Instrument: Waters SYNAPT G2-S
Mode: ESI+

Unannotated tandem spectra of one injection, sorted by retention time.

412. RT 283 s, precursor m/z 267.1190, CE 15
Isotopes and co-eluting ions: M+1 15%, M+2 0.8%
MAJOR [>33%]	267.1199; 223.0753; 217.1283; 209.1287; 195.1091; 183.1161; 180.0836; 167.0855; 165.0884; 157.1003; 151.1465; 150.9100; 135.1221; 132.9048; 131.0840; 130.0505; 127.0534; 105.0693

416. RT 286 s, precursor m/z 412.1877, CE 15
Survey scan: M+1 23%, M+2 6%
MAJOR [>33%]	221.0848; 182.0592; 180.0458; 166.0875; 152.0538
MODERATE [8-33%]	399.3827; 387.8761; 296.0645; 285.0302; 269.9953; 251.1818; 232.0271; 229.7418; 223.0660; 209.0864; 196.0169; 140.0534; 106.0647

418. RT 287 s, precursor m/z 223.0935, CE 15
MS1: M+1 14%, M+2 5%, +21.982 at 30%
MAJOR [>33%]	209.0851; 198.1175; 193.0936; 182.0820; 169.1008; 162.0148; 153.0725; 150.9094; 149.9084; 147.0202; 142.9389; 140.0746; 138.0662; 133.9119; 132.9048; 123.1570; 122.9477; 107.0567

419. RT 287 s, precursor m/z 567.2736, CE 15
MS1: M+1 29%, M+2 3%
MAJOR [>33%]	391.2425
MODERATE [8-33%]	567.2722; 392.2456
MINOR [<8%]	550.6716; 454.8579; 445.2748; 404.6597; 393.2445; 392.2352; 373.2302; 327.1329; 305.1332; 289.0149; 205.0693; 178.9958; 148.1142; 135.9196; 129.0713

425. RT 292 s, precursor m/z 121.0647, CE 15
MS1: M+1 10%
MAJOR [>33%]	114.7283

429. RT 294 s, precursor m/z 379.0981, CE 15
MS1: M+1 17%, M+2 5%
MAJOR [>33%]	317.1294; 316.1470; 267.1732; 257.8895; 249.9667; 237.1637; 236.0659; 213.1246; 164.9395; 159.1145; 159.0790; 152.9949; 145.1012; 143.0853; 141.0724; 129.0698; 119.0861; 117.0707

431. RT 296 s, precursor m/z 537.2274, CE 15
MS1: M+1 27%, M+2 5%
MAJOR [>33%]	361.1997; 361.1925; 343.1908
MODERATE [8-33%]	526.6063; 498.4680; 479.8179; 431.1517; 362.1994; 361.0279; 343.3487; 297.1573; 241.0804; 239.0317; 230.9739; 226.9848; 186.9798; 180.1034; 132.0841

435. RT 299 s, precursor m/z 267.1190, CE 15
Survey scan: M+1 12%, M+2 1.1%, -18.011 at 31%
MAJOR [>33%]	267.1187
MODERATE [8-33%]	166.9315; 142.0750; 129.0287
MINOR [<8%]	246.9008; 239.1398; 223.1295; 215.8289; 207.0902; 175.0036; 158.1089; 153.0202; 147.0771; 144.0809; 131.0863; 123.1157; 105.0703; 103.0539

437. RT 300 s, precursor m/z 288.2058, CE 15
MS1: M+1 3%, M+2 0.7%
MAJOR [>33%]	288.2062; 246.1159; 245.1078; 229.1296; 229.0801; 228.1313; 211.8761; 181.0998; 169.1031; 145.1066; 144.1012; 143.0317; 132.9036; 119.0854; 118.0415; 111.0199; 109.0633; 105.0706

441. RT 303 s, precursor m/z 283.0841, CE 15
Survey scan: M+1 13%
MAJOR [>33%]	227.1289; 223.0635; 144.1022
MODERATE [8-33%]	221.0848; 203.0341; 177.0595; 125.0957
MINOR [<8%]	276.1513; 238.0473; 237.0972; 224.0697; 209.1342; 179.0392; 169.9842; 167.0387; 157.0730; 150.0167; 129.0795

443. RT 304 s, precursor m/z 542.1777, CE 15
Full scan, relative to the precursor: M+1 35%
MAJOR [>33%]	542.1714; 368.1374; 367.1953; 331.1562; 299.0595; 269.1887; 252.9633; 223.1481; 190.1317; 133.9846
MODERATE [8-33%]	367.1115; 269.1476; 231.2493; 218.0939; 211.0388; 155.9868; 148.0744; 147.0442

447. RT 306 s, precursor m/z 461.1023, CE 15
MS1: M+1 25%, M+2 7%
MAJOR [>33%]	377.8521; 307.8634; 287.1436; 285.0683; 267.1420; 185.0014; 168.0997
MODERATE [8-33%]	342.1432; 333.2150; 304.1628; 287.1143; 285.0826; 267.1132; 242.1096; 213.0828; 203.7763; 182.0585; 156.0911

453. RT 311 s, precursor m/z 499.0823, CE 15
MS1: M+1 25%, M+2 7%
MAJOR [>33%]	450.8846; 397.0657; 350.0677; 325.0725; 323.1713; 323.0486; 309.9312; 282.1499; 241.0447; 241.0158; 220.1027; 189.0932
MODERATE [8-33%]	420.1439; 331.3709; 256.0467; 231.0110; 220.0138; 186.9275

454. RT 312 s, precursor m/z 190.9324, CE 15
MAJOR [>33%]	166.1428; 152.0583; 135.0800; 119.0527; 115.0544; 105.0706; 103.0547

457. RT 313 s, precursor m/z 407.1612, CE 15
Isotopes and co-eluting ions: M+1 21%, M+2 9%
MAJOR [>33%]	233.0267
MODERATE [8-33%]	389.1948; 364.7344; 322.0738; 279.1549; 233.1147; 218.0344; 215.0175; 203.0672; 202.0609; 193.0323; 163.0211; 159.0434; 147.0260; 145.0637; 131.0485
MINOR [<8%]	199.0363; 178.0074

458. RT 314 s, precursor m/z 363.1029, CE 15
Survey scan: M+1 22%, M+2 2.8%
MAJOR [>33%]	297.9787; 289.8399; 283.0101; 252.1032; 232.0772; 208.0741; 185.0687; 161.0907
MODERATE [8-33%]	357.8016; 337.9779; 289.0603; 249.0795; 231.9835; 228.0474; 207.9767; 194.0574; 174.0201; 148.9259

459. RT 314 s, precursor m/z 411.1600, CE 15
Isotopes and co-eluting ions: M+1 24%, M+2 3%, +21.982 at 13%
MAJOR [>33%]	348.1126; 334.2628; 298.1355; 289.1642; 249.0523; 248.0807; 235.1251; 231.8963; 202.9805; 193.0522; 171.0877; 159.0311; 151.0383; 141.9754; 137.0612; 113.9088; 112.0164; 104.0569

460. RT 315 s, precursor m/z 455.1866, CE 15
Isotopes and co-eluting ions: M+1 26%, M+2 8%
MAJOR [>33%]	279.1560
MODERATE [8-33%]	280.1615; 137.0589
MINOR [<8%]	455.1900; 415.4823; 297.0681; 281.1772; 281.1659; 281.1569; 270.1100; 237.0393; 220.0553; 212.0506; 201.0920; 179.0738; 144.0565; 142.8135; 137.9726

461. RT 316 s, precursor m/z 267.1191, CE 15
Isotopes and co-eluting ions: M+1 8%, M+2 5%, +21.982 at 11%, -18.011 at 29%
MAJOR [>33%]	231.0376; 222.9444; 213.0728; 203.1050; 195.0939; 190.0070; 187.0130; 168.9221; 166.9303; 164.0466; 156.8865; 149.9070; 136.9631; 134.9837; 132.9013; 130.0497; 128.9834; 126.9722

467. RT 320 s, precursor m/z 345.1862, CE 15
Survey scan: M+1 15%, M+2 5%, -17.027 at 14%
MAJOR [>33%]	345.1848; 273.1664
MODERATE [8-33%]	274.1716; 274.1648; 151.0767
MINOR [<8%]	329.7614; 291.0715; 269.1826; 247.0635; 216.0635; 210.1389; 209.1279; 199.0192; 183.1048; 182.1053; 165.0239; 153.0232; 131.0869

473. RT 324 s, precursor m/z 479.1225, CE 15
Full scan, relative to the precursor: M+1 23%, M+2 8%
MAJOR [>33%]	303.0884
MODERATE [8-33%]	479.1178; 304.0933; 165.0229; 153.0221
MINOR [<8%]	406.1797; 321.1021; 321.0960; 306.0898; 305.1735; 305.0890; 303.2705; 303.1553; 241.1956; 222.0496; 166.0875; 149.0087; 109.0330

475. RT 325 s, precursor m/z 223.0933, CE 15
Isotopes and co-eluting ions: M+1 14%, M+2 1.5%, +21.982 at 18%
MAJOR [>33%]	220.7988; 216.9222; 196.0880; 188.9155; 184.9442; 180.0594; 178.0787; 155.0141; 149.9063; 147.0445; 143.0014; 138.9948; 135.0344; 132.9012; 131.9529; 113.9946; 105.0715; 104.0218

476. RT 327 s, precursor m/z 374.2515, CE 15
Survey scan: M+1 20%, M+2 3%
MAJOR [>33%]	374.2542; 259.9869; 258.8415; 251.1394; 245.9951; 234.8936; 226.0963; 216.0247; 210.1443; 206.0010; 186.0237; 161.0427; 160.0902; 153.0216; 152.0796; 151.0179; 122.9838; 111.0271

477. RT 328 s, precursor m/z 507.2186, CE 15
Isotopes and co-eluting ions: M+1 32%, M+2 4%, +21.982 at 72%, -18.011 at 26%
MAJOR [>33%]	333.1277; 331.0811; 316.0517; 315.0479; 296.1271; 201.0223; 185.0102; 172.9863; 114.0375
MODERATE [8-33%]	463.2166; 430.1708; 418.0948; 315.0865; 283.9646; 279.0513; 272.0630; 215.0284; 105.0682

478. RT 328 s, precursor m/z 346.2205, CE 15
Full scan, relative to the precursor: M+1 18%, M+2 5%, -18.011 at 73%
MAJOR [>33%]	273.1648
MODERATE [8-33%]	275.1708; 274.1711; 143.0830
MINOR [<8%]	346.2204; 264.0290; 245.0670; 241.1438; 226.2267; 214.0537; 209.8788; 209.1284; 204.8340; 202.9579; 171.0869; 147.9989; 136.0493; 118.0700

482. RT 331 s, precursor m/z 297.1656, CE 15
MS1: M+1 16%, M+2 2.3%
MAJOR [>33%]	297.1663
MINOR [<8%]	284.1468; 263.1269; 263.0569; 254.1817; 250.2012; 208.9912; 206.0313; 185.0129; 182.1078; 182.0396; 150.9202; 145.1001; 142.0108; 128.0593; 125.9762; 122.9744; 119.0489

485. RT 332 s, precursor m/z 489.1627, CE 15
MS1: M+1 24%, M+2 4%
MAJOR [>33%]	313.1315; 295.1205; 251.1312
MODERATE [8-33%]	296.1229; 277.1113; 252.1345
MINOR [<8%]	489.1627; 315.1241; 314.1344; 313.0932; 297.1273; 296.1282; 296.1057; 279.1025; 269.1398; 253.1344; 252.0775; 223.0998

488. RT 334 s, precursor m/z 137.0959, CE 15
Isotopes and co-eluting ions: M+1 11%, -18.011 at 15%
MAJOR [>33%]	137.0976
MODERATE [8-33%]	121.9124; 109.0650

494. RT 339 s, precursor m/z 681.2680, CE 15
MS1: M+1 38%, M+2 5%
MAJOR [>33%]	681.2677; 361.0717
MODERATE [8-33%]	362.0782
MINOR [<8%]	463.2178; 439.8982; 363.0735; 203.0513; 119.0143; 119.0098

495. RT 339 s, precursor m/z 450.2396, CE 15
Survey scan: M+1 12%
MAJOR [>33%]	276.1582
MODERATE [8-33%]	277.1618; 138.0915; 123.0442
MINOR [<8%]	277.1402; 274.1405; 203.0704; 112.0760

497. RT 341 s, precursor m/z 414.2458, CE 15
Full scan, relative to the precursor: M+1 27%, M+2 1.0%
MAJOR [>33%]	407.1676; 355.7621; 335.1220; 301.1463; 285.1515; 277.1375; 248.0258; 238.1336; 238.0227; 197.1234; 189.1062; 175.1205; 163.1145; 161.1305; 141.0710; 137.0965; 135.0770; 110.0625

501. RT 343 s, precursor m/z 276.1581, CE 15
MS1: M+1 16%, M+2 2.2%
MAJOR [>33%]	203.0988; 201.0449; 195.9128; 181.1022; 159.1199; 149.9064; 138.0902; 133.9141; 123.0436; 121.0765
MODERATE [8-33%]	178.9635; 151.9190; 149.9021; 143.0878; 139.9789; 129.0760; 117.0711; 103.0573

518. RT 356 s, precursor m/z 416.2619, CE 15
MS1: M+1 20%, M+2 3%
MAJOR [>33%]	416.2634
MODERATE [8-33%]	297.1731; 279.1548; 219.1373; 195.1362; 178.1362; 177.1271; 173.1313; 159.1157; 149.1325; 135.1141; 131.0853; 109.0665
MINOR [<8%]	286.1063; 279.1635; 209.0764; 183.1167; 144.1012

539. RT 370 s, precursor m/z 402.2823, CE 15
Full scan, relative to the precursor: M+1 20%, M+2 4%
MAJOR [>33%]	402.2811; 331.1702; 321.2265; 318.1616; 277.1129; 228.1051; 211.1452; 187.0865; 176.1113; 169.1007; 145.0629; 137.0947; 121.1008; 116.0559
MODERATE [8-33%]	387.1448; 300.3189; 219.0649; 168.0844

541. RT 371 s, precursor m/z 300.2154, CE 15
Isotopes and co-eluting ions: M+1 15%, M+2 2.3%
MAJOR [>33%]	300.2144; 180.1038; 144.1010; 139.1104; 128.0617; 105.0692
MODERATE [8-33%]	286.0487; 257.7526; 254.1972; 172.1098; 159.1171; 144.0928; 142.0801; 136.0025; 131.0840; 129.0683; 123.8941; 120.0823

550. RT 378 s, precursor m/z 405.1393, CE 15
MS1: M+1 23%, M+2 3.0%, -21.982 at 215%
MAJOR [>33%]	405.1391
MINOR [<8%]	391.2070; 377.1219; 346.1261; 281.1895; 233.1508; 233.1086; 232.1002; 231.1022; 227.0781; 211.1140; 206.0436; 203.1030; 175.0406; 172.8131; 150.1237; 145.1000; 105.0693

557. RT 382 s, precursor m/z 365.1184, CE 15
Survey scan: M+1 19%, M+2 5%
MAJOR [>33%]	203.0695
MODERATE [8-33%]	288.1577; 199.0214; 188.0466; 160.0529; 143.0491; 137.0587; 115.0556
MINOR [<8%]	239.0645; 213.9705; 209.0844; 204.0740; 175.0729; 157.1001; 144.0581; 127.0545; 117.0704; 105.0700

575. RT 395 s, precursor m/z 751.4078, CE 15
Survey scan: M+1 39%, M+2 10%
MAJOR [>33%]	321.1381; 320.1332; 180.1022
MODERATE [8-33%]	745.8145; 625.2751; 619.6639; 445.2206; 398.0612; 335.2351; 329.2169; 320.7846; 318.3798; 275.1075; 271.0726; 233.1516; 200.0809; 181.1055; 166.0882

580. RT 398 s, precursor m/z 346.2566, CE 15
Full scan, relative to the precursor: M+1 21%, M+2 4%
MAJOR [>33%]	346.2559
MODERATE [8-33%]	327.1967; 285.1947; 257.1930; 249.0811; 245.0863; 203.1190; 191.0824; 171.1157; 159.1161; 157.1002; 147.0806; 145.0991; 143.0858; 130.0654; 128.0607; 119.0824; 117.0699

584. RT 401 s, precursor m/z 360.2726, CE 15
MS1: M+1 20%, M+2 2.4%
MAJOR [>33%]	360.2728; 163.1506; 159.1155; 155.0862; 131.0844
MODERATE [8-33%]	348.1584; 321.1272; 236.2387; 223.1108; 189.1642; 145.1016; 141.0129; 135.0460; 134.0981; 119.0855; 117.0695; 115.0525; 107.0857

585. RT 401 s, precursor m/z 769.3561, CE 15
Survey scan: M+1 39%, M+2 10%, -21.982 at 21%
MAJOR [>33%]	769.3519; 431.2737; 361.0724
MODERATE [8-33%]	594.3275; 593.3318; 593.3173; 561.1243; 469.2089; 466.2180; 432.2711; 423.1990; 362.0764; 180.1028
MINOR [<8%]	594.3403; 579.6693; 365.1341; 329.3204; 166.0822

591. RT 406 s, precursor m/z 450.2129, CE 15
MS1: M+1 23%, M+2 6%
MAJOR [>33%]	355.2621; 275.1604
MODERATE [8-33%]	411.2229; 411.2148; 393.2064; 356.2639; 277.1782; 276.1637; 161.1311; 137.1318
MINOR [<8%]	447.2365; 394.2098; 337.2503; 257.1514; 179.1422; 149.0994; 143.0860; 105.0703

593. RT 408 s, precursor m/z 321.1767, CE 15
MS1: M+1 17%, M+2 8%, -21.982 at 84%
MAJOR [>33%]	239.1762; 209.1262; 203.0314; 199.1470; 197.1274; 190.0251; 189.1604; 167.0715; 165.0703; 155.0848; 151.1122; 131.0832; 131.0498; 130.0755; 129.0711; 117.0716; 109.0997; 105.0708

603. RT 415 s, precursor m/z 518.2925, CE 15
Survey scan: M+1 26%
MAJOR [>33%]	342.2628
MODERATE [8-33%]	518.2919; 346.2005; 343.2655; 283.1873
MINOR [<8%]	346.1949; 345.2365; 345.1730; 345.1630; 342.2042; 326.2964; 284.1966; 208.1667; 196.1685; 159.1145; 151.0385; 144.1009; 131.0492

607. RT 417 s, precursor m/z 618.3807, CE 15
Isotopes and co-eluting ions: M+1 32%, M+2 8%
MAJOR [>33%]	618.3815; 442.3499; 424.3397
MODERATE [8-33%]	443.3538; 425.3416
MINOR [<8%]	444.3563; 426.3419; 321.1773; 263.2348; 245.2278

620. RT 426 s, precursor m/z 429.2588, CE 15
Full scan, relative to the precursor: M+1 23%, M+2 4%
MAJOR [>33%]	429.2586
MINOR [<8%]	413.2838; 347.0667; 344.1797; 293.1090; 264.2421; 255.2108; 210.1233; 173.1299; 161.1322; 159.1155; 147.1163; 145.1001; 135.1183; 121.1037; 110.1038

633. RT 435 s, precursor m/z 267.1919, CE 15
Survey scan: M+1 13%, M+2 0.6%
MAJOR [>33%]	223.0809; 183.0844; 181.1004; 167.0870; 165.0669; 152.0557; 141.0697
MODERATE [8-33%]	208.0756; 195.9097; 191.0901; 187.0045; 170.1114; 167.0045; 165.0718; 143.8234; 143.0878; 129.0677; 110.9746

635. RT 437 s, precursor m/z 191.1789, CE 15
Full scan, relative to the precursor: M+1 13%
MAJOR [>33%]	178.0776; 178.0314; 169.0677; 164.0499; 152.0636; 148.0885; 145.0985; 141.0714; 138.1152; 137.0626; 135.0800; 135.0449; 131.0718; 119.0872; 109.9703; 108.0880; 107.0499

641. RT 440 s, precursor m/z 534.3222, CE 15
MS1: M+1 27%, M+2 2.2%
MAJOR [>33%]	534.3286; 359.2175
MODERATE [8-33%]	361.2286; 361.1744; 358.2979; 357.2015
MINOR [<8%]	417.1880; 378.6597; 365.8304; 360.2135; 359.3011; 359.1503; 323.1990; 299.2157; 293.7798; 156.1392; 118.9705; 113.0251

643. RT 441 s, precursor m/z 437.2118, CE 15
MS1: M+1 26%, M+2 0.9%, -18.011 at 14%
MAJOR [>33%]	437.2150; 225.0724
MODERATE [8-33%]	336.9674; 336.2206; 293.0797; 145.8302; 145.1001; 133.0951; 109.0843
MINOR [<8%]	397.2547; 341.7642; 316.8698; 287.9540; 285.0314; 261.0861; 241.7254; 233.1169; 149.0919

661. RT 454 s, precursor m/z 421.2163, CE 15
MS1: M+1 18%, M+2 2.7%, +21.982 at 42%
MAJOR [>33%]	374.4032; 225.1108; 217.0315; 199.0197; 140.8342; 138.1047; 135.0085; 121.1014
MODERATE [8-33%]	421.2131; 403.4907; 365.4221; 257.8597; 218.0340; 185.0101; 162.9985; 149.1342; 149.1296; 122.1053

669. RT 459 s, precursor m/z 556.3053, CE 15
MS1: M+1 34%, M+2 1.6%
MAJOR [>33%]	380.2745
MODERATE [8-33%]	556.3033; 399.2796; 397.7599; 381.2820; 381.2710
MINOR [<8%]	513.3268; 460.2888; 386.3925; 381.2593; 379.2473; 362.2626; 354.0954; 293.1995; 271.0065; 270.9135; 174.7896; 173.1380

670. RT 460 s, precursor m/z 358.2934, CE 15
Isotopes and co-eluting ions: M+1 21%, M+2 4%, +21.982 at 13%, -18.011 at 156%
MAJOR [>33%]	344.2234; 313.9767; 309.1496; 299.2631; 297.2638; 296.0669; 287.7834; 254.2418; 180.9630; 177.1670; 169.1352; 159.0933; 148.9913; 147.1175; 145.1027; 136.9275; 121.1015; 105.0692

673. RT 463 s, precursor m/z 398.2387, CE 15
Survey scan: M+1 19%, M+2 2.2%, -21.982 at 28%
MAJOR [>33%]	398.2390

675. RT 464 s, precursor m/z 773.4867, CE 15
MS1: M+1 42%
MAJOR [>33%]	650.8043; 398.2426
MODERATE [8-33%]	751.2327; 741.8854; 738.2939; 706.9177; 660.6275; 531.4984; 526.6874; 504.5058; 479.1346; 437.8874; 399.2388; 354.1107; 304.0684; 255.9500; 197.2162; 185.0978

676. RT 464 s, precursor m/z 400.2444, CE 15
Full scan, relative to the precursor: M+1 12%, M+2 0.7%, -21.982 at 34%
MAJOR [>33%]	400.2456; 327.2230; 269.0811; 219.1757; 141.0709
MODERATE [8-33%]	361.1613; 360.6841; 355.2300; 353.2589; 249.0314; 241.1615; 187.0015; 174.1319; 167.9943; 167.0834; 157.1002; 145.0999; 142.0778

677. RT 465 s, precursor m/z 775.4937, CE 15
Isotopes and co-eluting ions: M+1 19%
MAJOR [>33%]	766.3355; 730.1868; 709.6649; 695.6567; 677.8165; 654.6587; 601.3309; 597.2540; 595.5341; 581.1487; 554.0228; 505.2740; 498.2711; 438.2189; 437.1743; 359.8264; 149.0564; 111.0413

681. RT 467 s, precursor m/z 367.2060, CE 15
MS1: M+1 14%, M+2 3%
MAJOR [>33%]	367.2018; 355.4402; 350.1611; 330.0892; 329.1895; 324.2263; 323.7336; 314.0152; 288.2768; 277.1133; 270.8933; 270.2818; 241.0889; 223.8751; 219.9556; 209.1167; 207.0046; 141.0662

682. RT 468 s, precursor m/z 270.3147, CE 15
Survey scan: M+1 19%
MAJOR [>33%]	270.3160; 230.1954; 165.9243; 164.1136; 150.0621; 143.0880; 132.8995; 119.0848; 115.0568
MODERATE [8-33%]	235.1118; 212.2000; 184.0751; 182.9196; 180.0761; 161.0959; 153.0214; 148.9344; 129.0701

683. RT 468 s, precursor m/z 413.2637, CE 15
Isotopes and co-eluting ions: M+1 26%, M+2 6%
MAJOR [>33%]	413.2655; 386.3090; 371.1557; 345.0758; 321.0447; 267.0310; 212.0587; 199.7922; 197.0829; 195.0326; 189.0136; 180.0919; 164.0197; 143.0877; 136.9564; 118.9811; 115.0496
MODERATE [8-33%]	218.9992
